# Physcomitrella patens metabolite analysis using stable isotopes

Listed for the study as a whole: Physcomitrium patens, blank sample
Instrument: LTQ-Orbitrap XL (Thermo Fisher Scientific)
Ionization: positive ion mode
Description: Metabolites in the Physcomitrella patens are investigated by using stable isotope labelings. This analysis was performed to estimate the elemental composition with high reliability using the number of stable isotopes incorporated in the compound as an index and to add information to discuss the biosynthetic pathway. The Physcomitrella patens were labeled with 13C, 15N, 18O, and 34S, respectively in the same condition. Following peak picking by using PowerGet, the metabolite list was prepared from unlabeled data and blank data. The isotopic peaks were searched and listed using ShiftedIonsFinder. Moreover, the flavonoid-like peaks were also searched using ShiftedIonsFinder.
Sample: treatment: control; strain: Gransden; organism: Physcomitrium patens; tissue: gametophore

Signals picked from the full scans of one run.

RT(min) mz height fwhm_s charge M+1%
6.83 322.143 9.0e5 9 - -
6.83 846.309 6.7e5 7 - -
6.83 811.272 5.4e5 7 1 31
6.83 295.096 4.6e5 9 - -
6.83 1188.426 2.2e5 13 1 39
6.83 867.238 2.0e5 7 - -
6.83 137.080 1.9e5 7 - -
6.83 1171.399 1.7e5 7 - -
6.86 231.613 6.1e5 5 - -
6.86 175.108 4.3e5 8 - -
6.86 991.336 4.1e5 8 1 38
6.86 580.154 3.7e5 7 - -
6.86 425.152 3.2e5 5 - -
6.86 236.149 2.8e5 7 - -
6.86 638.250 2.5e5 8 - -
6.86 255.098 2.1e5 8 - -
6.86 340.160 2.0e5 7 - -
6.86 374.166 1.9e5 8 - -
6.86 233.124 1.9e5 9 - -
6.86 973.325 1.6e5 9 - -
6.86 176.092 1.4e5 10 - -
6.86 235.129 1.4e5 8 - -
6.86 1008.361 1.4e5 8 - -
6.86 262.103 1.3e5 15 - -
6.89 149.100 8.5e5 4 - -
6.89 238.038 7.9e5 7 - -
6.89 136.062 7.6e5 6 - -
6.89 244.093 7.1e5 7 - -
6.89 203.103 7.1e5 7 - -
6.89 219.098 7.1e5 8 - -
6.89 167.093 7.0e5 6 - -
6.89 231.097 6.5e5 8 - -
6.89 291.130 6.2e5 6 - -
6.89 418.134 6.2e5 8 - -
6.89 249.108 6.0e5 8 - -
6.89 174.087 5.6e5 7 - -
6.89 118.123 5.4e5 6 - -
6.89 142.092 5.2e5 7 - -
6.89 310.150 4.7e5 8 - -
6.89 224.059 4.2e5 8 - -
